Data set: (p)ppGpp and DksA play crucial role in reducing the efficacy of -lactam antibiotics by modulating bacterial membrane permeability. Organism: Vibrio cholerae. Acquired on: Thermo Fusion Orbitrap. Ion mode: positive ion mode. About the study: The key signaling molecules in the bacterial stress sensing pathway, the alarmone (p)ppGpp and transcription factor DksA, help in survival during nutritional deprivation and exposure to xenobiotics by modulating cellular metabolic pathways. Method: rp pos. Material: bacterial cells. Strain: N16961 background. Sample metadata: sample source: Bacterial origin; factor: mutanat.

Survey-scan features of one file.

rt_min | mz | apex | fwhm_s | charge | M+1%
3.85 | 137.0597 | 7.2e3 | 58 | - | -
3.85 | 81.0449 | 4.2e3 | 12 | - | -
3.85 | 297.2789 | 4.0e3 | 19 | - | -
3.85 | 201.1849 | 3.9e3 | 21 | - | -
3.85 | 179.1066 | 3.8e3 | 14 | - | -
3.85 | 136.0757 | 3.3e3 | 19 | - | -
3.88 | 171.0628 | 2.5e4 | 7 | - | -
3.88 | 314.0913 | 2.0e4 | 11 | - | -
3.88 | 346.0549 | 6.7e3 | 21 | - | -
3.88 | 129.0659 | 5.0e3 | 92 | - | -
3.88 | 272.2303 | 3.8e3 | 9 | - | -
3.88 | 203.1067 | 3.7e3 | 32 | - | -
3.91 | 72.0445 | 9.0e3 | 367 | - | -
3.91 | 527.1428 | 8.8e3 | 18 | 2 | 51
3.91 | 131.0704 | 7.2e3 | 23 | - | -
3.91 | 278.2327 | 3.4e3 | 23 | - | -
3.94 | 322.0549 | 3.2e4 | 7 | - | -
3.94 | 526.6410 | 3.2e4 | 16 | - | -
3.94 | 151.0754 | 1.1e4 | 39 | - | -
3.94 | 148.0605 | 6.6e3 | 32 | - | -
3.94 | 159.0652 | 4.8e3 | 51 | - | -
3.94 | 139.0383 | 4.2e3 | 21 | - | -
3.94 | 243.1956 | 4.2e3 | 12 | - | -
3.94 | 165.0245 | 3.7e3 | 9 | - | -
3.96 | 438.1178 | 1.5e4 | 5 | - | -
3.96 | 387.1221 | 1.4e4 | 7 | - | -
3.96 | 195.1207 | 1.1e4 | 32 | - | -
3.96 | 183.1015 | 8.9e3 | 25 | - | -
3.96 | 203.1642 | 6.5e3 | 60 | - | -
3.96 | 241.2050 | 6.2e3 | 97 | - | -
3.99 | 378.0810 | 2.7e4 | 7 | - | -
3.99 | 191.1795 | 5.2e3 | 21 | - | -
3.99 | 113.0190 | 3.8e3 | 19 | - | -
4.02 | 108.0809 | 9.1e3 | 212 | - | -
4.02 | 577.6144 | 7.9e3 | 11 | - | -
4.02 | 902.1719 | 5.6e3 | 14 | - | -
4.02 | 164.9794 | 3.9e3 | 39 | - | -
4.05 | 391.1093 | 1.7e4 | 11 | - | -
4.05 | 605.6760 | 1.3e4 | 7 | - | -
4.05 | 880.1899 | 1.2e4 | 23 | - | -
4.05 | 276.1191 | 9.9e3 | 16 | - | -
4.05 | 328.1504 | 5.3e3 | 7 | - | -
4.05 | 172.1414 | 4.7e3 | 76 | - | -
4.05 | 139.0503 | 4.4e3 | 16 | - | -
4.05 | 225.1486 | 4.2e3 | 18 | - | -
4.08 | 148.9758 | 3.3e4 | 7 | - | -
4.08 | 151.0966 | 1.1e4 | 16 | - | -
4.08 | 198.0373 | 6.7e3 | 39 | - | -
4.08 | 180.1019 | 5.5e3 | 23 | - | -
4.08 | 280.0968 | 4.4e3 | 94 | - | -
4.08 | 163.0390 | 4.2e3 | 28 | - | -
4.11 | 480.1284 | 3.5e4 | 12 | 1 | 22
4.11 | 334.1610 | 2.8e4 | 7 | - | -
4.11 | 120.9809 | 1.5e4 | 266 | - | -
4.11 | 100.1122 | 6.3e3 | 87 | - | -
4.11 | 250.2014 | 4.6e3 | 44 | - | -
4.11 | 210.1126 | 4.4e3 | 18 | - | -
4.11 | 75.0806 | 4.3e3 | 14 | - | -
4.11 | 205.0119 | 3.9e3 | 27 | - | -
4.11 | 306.2429 | 3.8e3 | 37 | - | -
4.11 | 194.1468 | 3.7e3 | 14 | - | -
4.11 | 123.0033 | 3.7e3 | 21 | - | -
4.11 | 152.9692 | 3.4e3 | 21 | - | -
4.14 | 737.3201 | 3.5e4 | 7 | - | -
4.14 | 664.2310 | 3.4e4 | 7 | - | -
4.14 | 468.1018 | 1.2e4 | 12 | - | -
4.14 | 189.1234 | 8.4e3 | 14 | - | -
4.14 | 222.1125 | 5.9e3 | 66 | - | -
4.14 | 594.1581 | 3.7e3 | 25 | - | -
4.14 | 139.1392 | 3.4e3 | 12 | - | -
4.17 | 195.1233 | 2.9e4 | 9 | - | -
4.17 | 141.0909 | 1.2e4 | 27 | - | -
4.17 | 175.1482 | 4.4e3 | 16 | - | -
4.17 | 173.0288 | 4.3e3 | 11 | - | -
4.17 | 168.0080 | 3.1e3 | 14 | - | -
4.20 | 148.9758 | 2.9e4 | 16 | - | -
4.20 | 205.0819 | 6.1e3 | 35 | - | -
4.20 | 285.2425 | 5.4e3 | 48 | - | -
4.20 | 221.0845 | 5.1e3 | 19 | - | -
4.20 | 150.0059 | 4.7e3 | 35 | - | -
4.20 | 165.1274 | 4.6e3 | 37 | - | -
4.20 | 203.1431 | 4.6e3 | 12 | - | -
4.20 | 181.0020 | 4.1e3 | 27 | - | -
4.23 | 508.0453 | 1.3e4 | 7 | - | -
4.23 | 502.0284 | 6.8e3 | 7 | - | -
4.23 | 211.2057 | 4.9e3 | 9 | - | -
4.23 | 520.1391 | 4.4e3 | 23 | - | -
4.23 | 201.1121 | 4.1e3 | 16 | - | -
4.23 | 279.2724 | 3.6e3 | 12 | - | -
4.26 | 285.0516 | 3.2e4 | 7 | - | -
4.26 | 590.6707 | 2.9e4 | 9 | - | -
4.26 | 100.0394 | 3.9e3 | 16 | - | -
4.29 | 162.9914 | 3.0e4 | 41 | - | -
4.29 | 268.0792 | 3.0e4 | 7 | - | -
4.29 | 227.0639 | 1.3e4 | 23 | - | -
4.29 | 444.0672 | 7.4e3 | 18 | - | -
4.29 | 272.2302 | 4.1e3 | 25 | - | -
4.29 | 278.2326 | 3.7e3 | 19 | - | -
4.32 | 351.0411 | 8.3e3 | 11 | - | -
4.32 | 227.1643 | 4.8e3 | 21 | - | -
4.35 | 635.6284 | 2.7e4 | 7 | - | -
4.35 | 620.6485 | 2.6e4 | 7 | 2 | 45
4.35 | 638.6351 | 1.9e4 | 9 | 2 | 46
4.35 | 646.6190 | 1.5e4 | 7 | - | -
4.35 | 641.6421 | 1.2e4 | 21 | - | -
4.35 | 649.6252 | 1.2e4 | 9 | - | -
4.35 | 635.1251 | 1.1e4 | 12 | - | -
4.35 | 631.6390 | 1.1e4 | 11 | - | -
4.35 | 208.1332 | 1.1e4 | 23 | - | -
4.35 | 643.6117 | 8.1e3 | 7 | - | -
4.35 | 652.6328 | 7.8e3 | 7 | - | -
4.35 | 657.6099 | 7.4e3 | 9 | - | -
4.35 | 159.1016 | 7.0e3 | 137 | - | -
4.35 | 469.0990 | 5.5e3 | 11 | - | -
4.38 | 628.1449 | 1.3e4 | 11 | - | -
4.38 | 192.1383 | 7.5e3 | 23 | - | -
4.38 | 117.0547 | 4.3e3 | 9 | - | -
4.41 | 376.6460 | 1.4e4 | 9 | - | -
4.41 | 348.0705 | 5.1e3 | 16 | - | -
4.44 | 586.1884 | 1.7e4 | 12 | 2 | 56
4.44 | 673.1632 | 8.5e3 | 9 | - | -
4.44 | 597.1804 | 6.4e3 | 7 | - | -
4.44 | 128.1152 | 4.3e3 | 16 | - | -
4.44 | 143.0815 | 3.6e3 | 9 | - | -
4.47 | 448.0865 | 2.8e4 | 7 | - | -
4.47 | 215.1390 | 9.7e3 | 12 | - | -
4.47 | 127.0503 | 8.1e3 | 7 | - | -
4.47 | 213.2213 | 4.6e3 | 37 | - | -
4.50 | 148.9757 | 2.6e4 | 11 | - | -
4.50 | 212.0529 | 1.7e4 | 18 | - | -
4.50 | 179.1058 | 4.8e3 | 12 | - | -
4.50 | 154.9557 | 4.0e3 | 27 | - | -
4.53 | 384.7345 | 1.2e4 | 7 | - | -
4.53 | 100.0758 | 1.0e4 | 44 | - | -
4.53 | 138.0550 | 7.7e3 | 16 | - | -
4.56 | 298.1147 | 2.2e4 | 12 | - | -
4.56 | 144.0656 | 1.6e4 | 367 | - | -
4.56 | 141.0910 | 1.5e4 | 18 | - | -
4.56 | 381.6382 | 1.4e4 | 7 | - | -
4.56 | 405.1246 | 8.1e3 | 202 | - | -
4.56 | 236.2091 | 3.8e3 | 18 | - | -
4.59 | 288.1918 | 2.7e4 | 5 | - | -
4.59 | 768.1227 | 1.0e4 | 20 | - | -
4.59 | 161.9814 | 8.5e3 | 225 | - | -
4.59 | 217.1070 | 7.5e3 | 35 | - | -
4.59 | 211.1329 | 4.3e3 | 11 | - | -
4.59 | 173.1536 | 4.2e3 | 9 | - | -
4.59 | 197.1154 | 3.4e3 | 34 | - | -
4.61 | 463.2401 | 2.6e4 | 5 | - | -
4.61 | 198.9849 | 2.4e4 | 252 | - | -
4.61 | 452.1334 | 1.6e4 | 7 | - | -
4.61 | 175.1329 | 5.9e3 | 145 | - | -
4.61 | 139.0503 | 5.6e3 | 27 | - | -
4.61 | 117.0547 | 5.5e3 | 20 | - | -
4.61 | 164.9789 | 4.5e3 | 21 | - | -
4.64 | 547.1649 | 1.9e4 | 7 | - | -
4.64 | 181.9872 | 1.5e4 | 257 | - | -
4.64 | 166.0944 | 6.3e3 | 16 | - | -
4.64 | 229.1799 | 5.7e3 | 76 | - | -
4.64 | 237.1839 | 5.5e3 | 50 | - | -
4.64 | 181.0020 | 4.8e3 | 9 | - | -
4.64 | 241.1799 | 4.8e3 | 53 | - | -
4.64 | 359.2106 | 4.3e3 | 20 | - | -
4.64 | 226.1590 | 4.1e3 | 18 | - | -
4.64 | 235.1905 | 3.9e3 | 18 | - | -
4.67 | 162.9914 | 3.3e4 | 16 | - | -
4.67 | 333.1853 | 1.8e4 | 300 | - | -
4.67 | 183.1015 | 9.1e3 | 21 | - | -
4.67 | 385.6954 | 9.0e3 | 9 | - | -
4.67 | 143.9969 | 6.2e3 | 99 | - | -
4.67 | 278.1832 | 5.7e3 | 20 | - | -
4.67 | 177.0071 | 5.3e3 | 18 | - | -
4.67 | 281.2477 | 5.2e3 | 14 | - | -
4.67 | 284.9286 | 4.8e3 | 25 | - | -
4.67 | 134.9588 | 3.0e3 | 11 | - | -
4.70 | 165.0910 | 2.2e4 | 21 | - | -
4.70 | 748.2532 | 1.8e4 | 7 | - | -
4.70 | 383.1678 | 5.7e3 | 19 | - | -
4.70 | 172.9770 | 4.3e3 | 30 | - | -
4.73 | 148.9758 | 2.8e4 | 18 | - | -
4.73 | 246.1449 | 7.4e3 | 12 | - | -
4.73 | 117.1023 | 4.9e3 | 19 | - | -
4.73 | 255.1956 | 4.2e3 | 14 | - | -
4.76 | 242.2196 | 5.4e3 | 39 | - | -
4.76 | 205.1224 | 5.2e3 | 20 | - | -
4.76 | 334.1888 | 3.8e3 | 18 | - | -
4.76 | 181.0836 | 3.7e3 | 9 | - | -
4.79 | 537.0991 | 2.7e4 | 12 | - | -
4.79 | 167.1066 | 1.4e4 | 20 | - | -
4.79 | 283.1265 | 1.0e4 | 14 | - | -
4.79 | 548.0901 | 9.0e3 | 14 | - | -
4.79 | 168.0080 | 5.1e3 | 53 | - | -
4.79 | 158.0812 | 5.0e3 | 25 | - | -
4.79 | 299.2944 | 4.1e3 | 14 | - | -
4.82 | 162.9914 | 3.4e4 | 12 | - | -
4.82 | 115.0389 | 1.4e4 | 9 | - | -
4.82 | 464.1433 | 1.0e4 | 379 | - | -
4.82 | 400.1464 | 8.2e3 | 9 | - | -
4.82 | 171.1016 | 8.0e3 | 50 | - | -
4.82 | 537.6007 | 7.5e3 | 14 | - | -
